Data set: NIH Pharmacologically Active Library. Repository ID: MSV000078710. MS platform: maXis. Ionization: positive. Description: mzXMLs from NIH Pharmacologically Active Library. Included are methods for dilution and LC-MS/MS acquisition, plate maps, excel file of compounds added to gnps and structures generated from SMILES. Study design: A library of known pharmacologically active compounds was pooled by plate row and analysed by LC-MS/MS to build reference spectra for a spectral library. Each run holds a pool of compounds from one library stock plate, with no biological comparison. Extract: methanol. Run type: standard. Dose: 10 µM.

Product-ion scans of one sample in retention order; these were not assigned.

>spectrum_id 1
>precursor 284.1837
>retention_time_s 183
Peak m/z,RA (%)
68.9172,26
93.0719,21
95.0773,22
95.0880,26
99.0416,24
99.0623,24
102.0918,23
102.1030,21
109.0905,25
123.1166,65
124.9880,26
126.0555,19
135.0911,21
136.1109,21
141.0075,24
145.0497,100
146.0459,23
156.0969,19
170.0779,19
202.1061,65
203.0983,20
209.9243,21

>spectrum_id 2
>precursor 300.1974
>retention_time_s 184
Peak m/z,RA (%)
56.9221,11
95.0544,13
99.0416,32
101.0237,11
102.0913,20
116.1043,31
123.0727,13
123.1174,22
143.0332,11
143.0957,43
145.0486,75
147.0579,10
169.1041,11
202.1052,100
216.1212,14
219.9737,13
227.1300,25
239.8734,11
243.9225,14
245.1467,13
257.8849,10
262.9857,11

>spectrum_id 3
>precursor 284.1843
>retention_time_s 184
Peak m/z,RA (%)
47.9341,10
56.8890,9
91.0380,13
93.0546,9
95.8790,10
99.0399,17
100.9793,13
101.0220,9
102.0913,24
123.1148,36
124.1209,16
128.1047,11
143.0935,11
145.0483,91
146.0486,9
182.1540,11
184.1149,12
197.9027,11
202.1058,100
228.1175,9
253.1633,11
284.1801,9

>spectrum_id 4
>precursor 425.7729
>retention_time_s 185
Peak m/z,RA (%)
55.0249,16
96.0779,16
101.1033,16
102.0888,16
123.1161,46
128.1070,17
134.1050,16
143.0889,21
145.0503,28
184.1325,37
185.1047,17
202.1068,100
203.1108,28
243.1491,17
279.1702,24
282.8429,18
284.1856,28
284.6854,28
285.1835,29
304.1965,16
309.2370,18
324.2186,29

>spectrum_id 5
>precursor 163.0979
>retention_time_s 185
Peak m/z,RA (%)
102.0441,12
102.9974,48
108.0452,39
115.0361,44
115.0575,64
117.0586,51
118.0591,47
130.0654,42
132.0477,39
133.9737,61
136.1132,31
143.0712,50
145.0493,17
145.0746,44
146.0555,35
148.0322,24
148.9612,45
157.1356,17
158.0551,72
159.0551,43
160.0759,100

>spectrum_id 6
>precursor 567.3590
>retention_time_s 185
Peak m/z,RA (%)
110.0948,32
115.9645,37
123.1169,36
145.0488,61
166.1564,51
167.1662,33
202.1052,100
203.1081,36
242.9288,47
255.9643,37
284.1801,28
285.1740,33
324.2031,77
325.2134,28
356.9654,35
406.2981,31
435.1125,29
435.8768,32
485.2861,64
486.2863,41
511.1630,33
567.3605,51

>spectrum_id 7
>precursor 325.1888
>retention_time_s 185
Peak m/z,RA (%)
52.9642,32
106.0682,32
136.1156,42
158.0601,36
160.0777,39
161.0808,35
163.0257,36
169.0527,36
172.0795,37
174.0869,53
180.1822,32
184.0707,49
186.0889,52
188.0728,32
196.0730,81
199.0826,34
212.1094,42
215.1210,37
226.1189,36
266.1617,32
307.1831,55
325.1900,100

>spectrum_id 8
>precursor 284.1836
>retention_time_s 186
Peak m/z,RA (%)
57.0498,6
95.0858,6
98.0604,7
99.0417,18
101.0228,18
102.0901,21
121.0971,10
123.1155,41
124.1196,8
126.0549,11
135.0887,6
143.0909,15
144.0609,7
145.0479,100
146.0502,11
156.0972,10
162.0757,7
166.1589,7
202.1067,73
220.9341,7
227.1398,10
228.1214,8

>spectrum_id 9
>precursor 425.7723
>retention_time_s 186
Peak m/z,RA (%)
95.0815,10
97.0754,12
98.0841,11
111.0933,10
123.1150,18
143.0922,11
144.0968,12
145.0456,17
156.0993,18
184.1279,51
185.1318,10
190.1237,10
197.1418,22
202.1061,100
203.1092,14
243.1452,10
245.1444,12
279.1654,16
285.1796,22
324.2115,20
367.2509,16
384.7330,13

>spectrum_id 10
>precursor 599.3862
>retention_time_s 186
Peak m/z,RA (%)
59.9097,33
68.9999,45
102.0955,36
115.0403,33
124.1172,30
128.1114,44
150.9672,35
161.0696,40
166.1590,32
202.1022,91
216.1236,71
217.1253,30
247.1505,28
298.1970,78
302.1967,28
328.9751,30
343.1499,32
385.2641,54
467.3504,30
539.3286,41
544.3556,46
599.3857,100

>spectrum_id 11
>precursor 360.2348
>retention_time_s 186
Peak m/z,RA (%)
99.0445,53
102.0944,100
102.9873,36
115.0339,41
123.1147,38
146.1204,40
159.0677,26
208.0883,42
229.0786,33
248.9342,33
308.6912,5
321.8944,47
324.2090,47
341.1765,33
342.3761,16

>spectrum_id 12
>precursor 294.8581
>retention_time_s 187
Peak m/z,RA (%)
53.9450,19
93.0526,18
95.0830,20
99.0440,35
115.0370,32
116.0674,19
121.1044,21
123.1148,66
126.0507,35
128.1047,21
143.0918,87
145.0477,67
156.0995,20
159.0624,38
162.0756,29
162.9825,18
184.0915,28
202.1057,100
203.1122,20
216.1237,49
227.1351,44
284.1834,44

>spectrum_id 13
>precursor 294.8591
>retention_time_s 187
Peak m/z,RA (%)
99.0465,42
102.0879,40
115.0383,29
115.0682,44
116.1073,18
123.0772,17
123.1194,46
133.8471,16
143.0914,17
145.0470,100
147.0459,15
159.0629,56
169.0984,24
171.0670,16
184.1366,15
184.1825,15
202.1074,78
203.1063,18
204.1251,16
216.1260,15
228.1242,27
245.1483,24

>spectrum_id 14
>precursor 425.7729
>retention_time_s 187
Peak m/z,RA (%)
113.1068,21
123.1160,24
140.1461,19
143.0927,20
155.1202,27
156.0945,17
162.0755,19
163.0792,18
168.1714,23
184.1343,19
189.0030,17
191.1406,26
202.1042,100
203.1115,30
228.1218,24
251.0460,24
265.1755,19
279.1705,28
285.1812,49
309.8990,17
367.2503,18
406.2903,22

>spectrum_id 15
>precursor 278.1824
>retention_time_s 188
Peak m/z,RA (%)
94.0615,47
98.0368,47
99.0425,41
101.0233,41
102.0864,64
103.0904,62
115.0383,63
116.1060,45
123.1170,42
133.0331,40
140.9177,51
142.1111,37
145.0520,42
153.0680,37
159.0623,55
167.9237,62
198.9318,38
202.1026,100
203.1055,48
216.9349,46
234.9513,47
245.1053,52

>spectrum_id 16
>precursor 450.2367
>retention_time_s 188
Peak m/z,RA (%)
93.0680,50
102.0341,45
166.1513,48
184.0718,50
202.1131,75
203.1027,37
209.1550,41
228.1278,50
235.0001,47
247.1319,51
271.0255,34
278.9135,41
285.2012,49
307.1999,42
314.1039,43
321.1273,38
323.2137,34
359.2406,35
370.0460,59
373.0269,49
401.1153,42
450.2350,100

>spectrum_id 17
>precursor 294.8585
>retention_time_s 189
Peak m/z,RA (%)
91.0628,25
93.0536,22
99.0464,42
102.0891,80
103.0947,20
110.0991,22
115.0379,31
123.1162,39
127.0392,21
128.1102,26
143.0955,41
145.0468,100
146.0559,51
159.0623,86
162.0752,26
192.2320,22
198.9319,24
202.1074,72
216.1199,55
217.1168,31
266.1847,22
285.1846,26

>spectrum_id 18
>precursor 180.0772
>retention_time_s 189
Peak m/z,RA (%)
86.9432,98
127.0549,96
128.0530,91
152.0626,100
153.0645,89
153.8151,71
155.0618,40
160.9865,62
173.9900,87
178.0726,96

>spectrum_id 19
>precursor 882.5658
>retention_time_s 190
Peak m/z,RA (%)
67.9573,28
102.0896,29
103.0945,24
110.9005,23
123.1181,26
128.1071,23
159.0629,29
166.1540,21
184.1691,25
202.0954,25
216.1169,56
253.1094,24
298.2021,29
308.9714,29
310.9127,27
385.2791,27
468.3589,22
499.2931,50
649.7066,28
670.4731,25
695.6498,27
882.5649,100

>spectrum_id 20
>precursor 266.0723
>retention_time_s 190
Peak m/z,RA (%)
69.0892,15
99.0425,15
107.0268,24
116.1146,16
129.1612,14
134.0384,47
134.9870,15
141.0453,14
145.0479,47
146.0363,14
151.0047,45
158.0047,22
169.0088,18
178.0076,28
178.0512,18
182.1380,16
203.0317,15
205.0232,100
206.0044,48
207.0163,18
227.1368,14
249.0363,17

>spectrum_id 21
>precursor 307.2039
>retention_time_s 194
Peak m/z,RA (%)
87.0359,23
95.0815,21
99.0465,55
104.9682,27
115.0359,24
116.1051,100
117.1080,21
123.1161,69
145.0483,27
145.1428,22
159.0638,22
167.0401,23
176.9401,22
177.0301,29
196.2012,24
200.1520,26
202.1061,78
207.0847,24
208.8701,22
216.1204,22
247.1380,25
272.1373,22

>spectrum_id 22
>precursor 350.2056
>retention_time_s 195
Peak m/z,RA (%)
107.0483,16
114.0477,19
115.0361,13
123.1168,38
140.1446,15
143.0922,21
145.0511,46
147.0772,12
156.1019,13
167.9082,13
184.1608,13
202.1057,100
203.0969,14
206.0062,19
216.1284,28
222.1128,28
223.1200,13
239.0914,16
243.1491,15
307.1754,16
324.2184,14
341.2538,13

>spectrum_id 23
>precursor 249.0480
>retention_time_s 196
Peak m/z,RA (%)
64.0460,7
82.0168,8
114.0272,7
123.0065,8
127.9560,8
134.0036,8
134.0372,14
138.9961,14
141.0353,8
146.0365,15
152.0206,9
159.0049,9
164.0591,8
172.8286,9
173.0495,13
178.0093,44
179.0188,15
185.0168,22
205.0212,100
206.0132,12
208.0194,8
224.0198,15

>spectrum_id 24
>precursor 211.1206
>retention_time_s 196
Peak m/z,RA (%)
97.9875,6
102.9994,14
115.0523,70
116.9331,20
141.0698,100
142.0730,14
152.0648,16
155.0786,16
167.0735,15
197.1055,22
209.1030,16
211.1182,86

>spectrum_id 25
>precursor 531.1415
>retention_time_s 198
Peak m/z,RA (%)
66.0364,9
102.0985,7
178.0157,7
181.0542,6
189.9508,8
205.0200,26
206.0011,7
206.0261,7
207.0113,7
208.0079,11
217.9796,7
224.0111,21
225.0237,7
236.9322,7
248.0657,8
249.0473,100
250.0465,20
251.0423,7
266.0740,25
267.0761,13
269.0692,11
316.9780,7

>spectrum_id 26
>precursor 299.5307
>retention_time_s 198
Peak m/z,RA (%)
92.0626,39
94.9360,35
99.0424,39
102.0923,72
112.1088,35
115.0339,42
116.1022,33
121.0978,34
123.1149,40
142.1204,29
143.0914,82
145.0465,36
146.0410,34
162.0309,35
167.0606,45
180.9578,32
184.0970,44
184.9395,35
202.1065,100
218.1236,35
231.1075,34
252.1381,44

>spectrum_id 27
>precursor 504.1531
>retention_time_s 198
Peak m/z,RA (%)
110.0969,37
123.1146,36
128.1046,56
147.9716,32
197.9754,49
202.1986,41
216.1175,55
220.9252,49
239.0894,100
240.0891,47
249.0472,35
252.9953,46
256.9044,58
288.0519,80
289.0594,31
290.1534,33
291.8749,43
330.9418,51
335.8590,35
359.2477,31
363.0150,46
463.8671,60

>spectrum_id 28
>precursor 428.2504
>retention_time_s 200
Peak m/z,RA (%)
98.0811,39
99.0425,44
101.1043,82
109.0760,43
110.0719,46
111.0899,46
113.1058,38
122.0327,73
128.1024,38
137.0647,43
144.0586,36
155.1123,61
156.1193,37
163.0867,40
166.9964,44
169.1873,36
249.1478,36
260.1753,46
279.1705,62
305.8860,44
325.1523,42
428.2563,100

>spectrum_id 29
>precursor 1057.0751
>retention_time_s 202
Peak m/z,RA (%)
136.0716,74
136.0900,33
208.1371,24
241.0740,29
367.2711,34
469.8235,22
478.8096,37
494.8253,43
558.7621,20
601.5818,22
630.3948,24
755.7922,25
804.2043,19
805.1473,37
855.1027,27
878.2772,34
943.9829,100
944.9810,25
945.0424,19
1022.9207,21
1052.7172,24
1053.7250,35

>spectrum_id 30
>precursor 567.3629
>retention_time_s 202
Peak m/z,RA (%)
123.1159,75
152.9433,43
166.1597,44
170.1024,34
202.1066,54
215.0800,40
227.1365,38
227.1577,50
245.1561,36
248.8902,39
257.8784,40
278.8900,38
284.1808,62
285.1811,90
379.8038,38
399.8882,41
402.2080,33
422.0832,40
423.0202,45
464.2488,40
487.2918,37
567.3620,100

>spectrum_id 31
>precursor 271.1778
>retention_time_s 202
Peak m/z,RA (%)
66.0979,22
141.1729,23
159.0626,26
164.9782,24
168.0790,27
171.0981,25
183.0990,47
185.1188,100
186.1216,27
189.0631,26
196.1072,23
198.0903,23
198.1255,91
203.0997,25
211.1411,26
212.1353,23
213.1462,31
223.1050,24
226.1617,23
230.9260,24
243.1211,27
271.1754,47

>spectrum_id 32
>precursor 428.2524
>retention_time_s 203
Peak m/z,RA (%)
64.0826,31
86.0858,33
98.0845,28
99.0424,29
99.0959,29
111.0869,32
113.1060,45
122.0326,30
123.1168,28
137.0563,30
137.1065,28
138.1152,29
147.0433,34
155.1151,85
158.0975,32
161.0544,28
216.1183,73
228.9610,28
267.0552,35
274.0580,29
279.1719,100
428.2475,65

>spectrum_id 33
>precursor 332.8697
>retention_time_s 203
Peak m/z,RA (%)
102.0782,22
116.8405,23
123.1149,52
124.1104,22
124.1260,35
143.0936,30
144.0611,32
146.0539,26
147.9619,23
156.1042,25
159.0629,58
160.0607,22
202.1033,100
203.1166,29
204.9105,23
217.1267,22
227.0405,23
227.1386,24
233.8478,23
242.1350,24
245.1518,23
283.0837,27

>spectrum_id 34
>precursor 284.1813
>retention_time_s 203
Peak m/z,RA (%)
95.0853,80
105.0701,77
122.0194,70
126.0493,86
140.9412,66
144.0632,73
145.0564,88
146.1011,100
183.1007,70
186.1486,62
187.1030,9
196.1034,84
198.9343,50
212.9223,59
224.1411,59
232.8596,46
239.1647,50

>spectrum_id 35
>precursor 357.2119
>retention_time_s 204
Peak m/z,RA (%)
58.9582,19
86.9226,18
95.0912,20
98.9315,21
99.0409,50
102.0923,50
115.0363,50
123.1135,47
141.9378,21
143.0929,100
144.0656,34
145.0540,29
151.9126,23
159.0653,96
176.0858,17
187.1167,18
202.1037,60
216.1188,91
227.1365,26
228.1307,22
245.1468,23
290.1499,18

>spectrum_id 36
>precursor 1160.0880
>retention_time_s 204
Peak m/z,RA (%)
76.9773,8
133.9736,5
192.2013,10
216.2345,5
228.0494,5
239.0884,100
240.0952,21
241.0675,18
241.0935,7
242.0700,7
243.1024,6
244.0778,6
257.9007,6
259.0463,5
450.2294,5
452.2335,5
553.9309,7
559.8162,6
608.7252,6
842.6227,7
927.3244,6
944.4407,5

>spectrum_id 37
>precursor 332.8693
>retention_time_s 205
Peak m/z,RA (%)
64.9122,40
82.8898,44
98.0623,54
99.0410,51
101.0212,44
102.0581,42
115.0424,42
123.1094,91
143.0951,59
145.0506,100
148.8761,56
156.1042,55
202.1076,93
203.1024,46
216.1266,55
217.1250,51
218.0883,41
245.0365,54
245.0770,40
258.9121,45
259.0751,43
273.1197,42

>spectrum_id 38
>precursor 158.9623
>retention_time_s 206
Peak m/z,RA (%)
91.0513,100
116.9762,88
117.0645,61
134.9407,78
144.0729,98

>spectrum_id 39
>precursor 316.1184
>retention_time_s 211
Peak m/z,RA (%)
90.9583,32
100.9933,31
107.0548,30
123.1096,37
126.0070,32
144.0682,26
145.0446,100
154.0200,44
154.0694,39
155.8807,32
167.0771,98
168.0837,37
194.0853,28
197.0833,34
198.9627,32
216.1236,28
230.0529,32
234.0613,36
260.0667,57
262.0554,37
274.0207,56
298.2034,36

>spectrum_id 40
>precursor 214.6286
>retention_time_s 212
Peak m/z,RA (%)
93.0296,40
98.9772,60
103.0540,34
106.0631,35
121.0861,100
125.1060,37
134.0949,50
138.9681,36
163.1046,29
173.0910,38
185.1102,53

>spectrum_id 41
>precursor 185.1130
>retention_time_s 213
Peak m/z,RA (%)
87.1009,5
98.9653,51
98.9797,100
99.9976,44
104.9519,39
115.9602,36

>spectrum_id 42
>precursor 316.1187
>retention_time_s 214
Peak m/z,RA (%)
116.0781,55
123.0838,34
133.0974,32
135.0795,33
138.9211,42
143.1022,46
145.0522,49
155.9875,29
179.9605,38
185.1183,47
189.1343,30
197.0863,33
209.0197,34
211.0794,46
214.0538,38
216.0415,36
225.1104,33
230.0618,57
231.0397,54
231.8889,46
260.0586,100
274.0253,38

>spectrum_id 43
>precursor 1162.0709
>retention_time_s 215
Peak m/z,RA (%)
158.0201,42
161.9373,34
162.0158,36
181.0489,34
216.1206,33
239.0886,65
241.0653,100
242.0638,62
242.1662,30
345.1772,44
378.8154,35
515.9081,29
571.6663,26
680.6916,29
759.8470,26
789.7524,25
807.5836,27
829.3124,35
869.7216,32
886.6381,27
943.9816,44
1041.7997,26

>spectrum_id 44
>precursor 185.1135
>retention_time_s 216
Peak m/z,RA (%)
98.9810,100
98.9939,54
105.0702,49
128.0596,41
133.9990,15
134.1373,16
138.9657,19
144.0801,23
145.0038,11
171.1007,33

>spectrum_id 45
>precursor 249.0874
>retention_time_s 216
Peak m/z,RA (%)
69.0610,21
75.9886,24
103.0519,20
114.9486,24
127.0525,21
128.0564,19
142.0443,21
154.0396,18
155.0697,21
155.8234,21
159.0250,19
163.0285,45
165.0223,21
177.0195,36
180.0299,21
196.8820,19
198.0908,40
213.1055,21
233.0563,93
234.0630,19
235.0560,35
249.0876,100

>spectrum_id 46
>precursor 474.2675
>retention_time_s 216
Peak m/z,RA (%)
116.1070,100
123.1169,42
142.1229,45
184.1662,38
200.9242,40
204.9990,28
209.1204,57
217.9855,38
254.0762,53
257.1310,35
264.8999,31
270.8385,35
305.0788,30
319.0403,30
341.0147,34
341.8533,38
350.8731,57
355.9920,52
361.7799,28
417.1092,49
452.7884,34
472.2487,56

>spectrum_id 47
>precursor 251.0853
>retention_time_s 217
Peak m/z,RA (%)
51.0593,44
84.0993,43
105.0640,39
107.9625,44
128.0633,64
128.9464,45
138.9657,37
139.0079,44
142.8689,41
143.0593,40
151.0161,44
155.0591,48
159.0752,39
159.0928,45
163.0262,44
188.0245,38
191.1185,42
198.0876,75
212.9515,40
214.1237,42
233.0606,100
234.0714,47

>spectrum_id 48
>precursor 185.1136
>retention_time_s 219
Peak m/z,RA (%)
98.9848,100
100.9312,32
101.9476,30
104.9539,26
120.9270,31
120.9489,26
144.0800,26
155.0814,31
156.9635,22
159.0941,38

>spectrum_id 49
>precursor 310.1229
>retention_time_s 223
Peak m/z,RA (%)
96.0809,82
105.0722,26
115.0553,30
128.0634,28
135.0242,31
161.0393,25
165.0600,28
182.0761,34
190.0714,43
191.0805,45
193.1023,29
197.0442,29
211.0598,30
213.0337,100
221.0391,27
234.0367,41
235.0320,26
239.0510,25
249.0826,25
252.1698,27
262.0697,30
310.1273,41

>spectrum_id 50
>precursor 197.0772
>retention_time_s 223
Peak m/z,RA (%)
105.0600,52
106.9906,58
120.9509,54
121.9382,26
138.9657,41
139.0478,23
139.1323,21
157.9550,48
169.0837,42
170.0972,57
174.9618,52
174.9809,100
194.9124,48

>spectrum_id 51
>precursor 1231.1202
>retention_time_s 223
Peak m/z,RA (%)
96.0759,9
96.1052,11
247.2788,9
310.1246,100
310.2038,10
311.1262,29
312.1251,31
354.1355,12
451.2311,10
458.1364,9
526.9843,10
713.8837,10
840.1636,11
863.5690,9
886.6379,9
901.0446,9
932.0162,11
942.2404,13
948.3478,13
965.0254,8
1079.5775,9
1098.0094,9

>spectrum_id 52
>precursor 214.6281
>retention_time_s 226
Peak m/z,RA (%)
95.0485,24
98.0829,19
100.0771,22
103.0699,21
106.0624,87
107.0152,22
107.0692,33
108.0493,24
108.9159,19
110.0334,32
111.0953,28
119.0671,37
120.0766,21
121.0861,100
122.0339,20
122.1023,41
134.0911,19
136.0737,26
138.0979,20
147.0676,21
148.1169,24
184.1013,25

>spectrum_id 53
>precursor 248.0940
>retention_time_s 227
Peak m/z,RA (%)
105.0742,38
115.0488,40
127.8456,37
128.0438,36
135.0378,37
137.0238,100
141.0452,54
148.0127,42
166.0433,33
169.0163,46
182.0518,37
193.0530,75
201.0341,39
204.0452,37
213.0611,62
214.0729,69
214.0928,45
222.0560,36
223.0646,64
242.0614,76
242.0917,36
243.0683,38

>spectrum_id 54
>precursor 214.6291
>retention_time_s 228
Peak m/z,RA (%)
97.0750,37
98.0843,37
99.0898,37
105.0689,45
106.0639,100
107.0716,48
109.0266,22
110.0363,36
111.0360,19
111.0908,17
112.0987,33
118.0665,22
120.0806,81
121.0262,18
121.0877,99
121.1241,18
122.0365,27
122.0947,43
125.1081,17
134.0953,38
143.1193,25
147.0687,43

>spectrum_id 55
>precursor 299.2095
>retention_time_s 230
Peak m/z,RA (%)
158.9298,26
168.0786,23
174.1055,27
178.1257,29
183.1010,29
185.1167,49
186.1273,52
194.9016,23
196.8907,39
198.1245,31
198.1831,21
203.0036,21
211.1346,23
212.1466,36
212.1571,41
224.1084,28
229.1332,27
233.1035,27
240.1768,58
254.1894,24
255.1818,25
299.2110,100

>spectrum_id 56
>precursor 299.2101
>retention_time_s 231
Peak m/z,RA (%)
65.0953,21
142.9785,20
156.0796,21
160.0585,23
183.1006,32
184.1156,68
185.1208,51
185.8069,21
186.1245,20
189.8907,23
196.1080,34
198.1262,90
210.1248,48
211.1287,25
212.1432,90
217.1960,33
226.1528,20
227.1129,25
230.1345,21
254.1898,24
264.1460,22
299.2094,100

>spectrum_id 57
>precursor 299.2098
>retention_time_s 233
Peak m/z,RA (%)
115.9324,27
136.0715,34
167.0351,34
173.1167,23
183.1010,38
184.1107,56
185.1198,100
186.0865,36
186.1163,30
192.9225,26
197.1169,25
198.0513,35
202.1027,38
211.0593,22
212.1416,23
212.9140,27
213.1086,25
226.1541,30
254.1875,31
255.1976,31
282.1741,29
299.2095,35

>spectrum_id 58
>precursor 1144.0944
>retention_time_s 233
Peak m/z,RA (%)
107.9667,31
149.8834,20
185.0426,21
187.9156,27
199.7890,18
223.0913,100
241.1015,25
242.0735,19
335.1158,18
414.2284,30
503.9485,23
605.2837,23
788.1094,34
862.6050,23
877.2521,18
920.0607,22
925.7870,23
943.9650,53
945.0723,25
946.0271,25
988.8658,23
1009.8943,21

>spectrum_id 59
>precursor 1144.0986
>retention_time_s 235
Peak m/z,RA (%)
161.0142,16
223.0939,100
224.0955,22
225.0687,16
225.0986,25
225.1404,13
301.1355,12
650.7517,14
659.8773,13
668.7112,17
703.6940,13
782.5758,15
801.7119,13
841.7803,18
876.6622,15
918.3344,14
941.7400,15
942.5648,12
943.9571,14
943.9675,23
944.0161,19
1028.5950,12

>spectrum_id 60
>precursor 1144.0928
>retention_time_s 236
Peak m/z,RA (%)
76.0285,21
195.9223,18
221.9736,25
223.0936,100
223.1466,26
224.0893,26
259.0527,17
314.8942,15
460.8198,18
470.7772,19
607.8711,26
706.0712,16
742.7270,16
813.7147,15
846.6198,18
907.7541,15
923.7759,20
933.5597,17
943.9809,25
987.7003,18
1019.3139,15
1090.6050,17

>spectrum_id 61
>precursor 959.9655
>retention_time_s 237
Peak m/z,RA (%)
154.0963,58
259.0621,100
307.9429,33
333.1903,35
354.8658,32
409.1953,33
448.7774,47
462.7870,33
499.2043,38
502.8933,49
523.8311,35
561.7720,43
603.4131,44
609.7025,33
610.7842,33
643.0707,39
738.6854,38
810.2430,37
815.7537,33
844.1712,48
958.0190,41
958.2716,44

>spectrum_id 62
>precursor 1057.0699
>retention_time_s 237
Peak m/z,RA (%)
132.9870,19
136.0768,44
223.0869,18
223.1464,16
264.1550,19
471.1224,17
578.0890,22
624.8741,15
667.8815,19
685.2247,19
700.4387,15
727.7552,20
759.9227,15
761.6960,20
779.5927,17
785.8741,18
850.8232,25
854.8223,17
944.0010,100
945.0518,18
946.0188,21
949.5974,17

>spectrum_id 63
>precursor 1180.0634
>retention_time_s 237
Peak m/z,RA (%)
111.0239,34
226.2853,24
258.0763,25
259.0582,100
259.0941,30
259.1230,23
260.0565,23
279.0559,27
458.4682,25
717.8929,24
780.9549,27
835.1163,25
883.0606,32
894.3225,24
913.1346,24
922.0459,24
943.9733,79
946.0984,27
996.2756,25
1014.6478,25
1031.1353,22
1166.4790,25
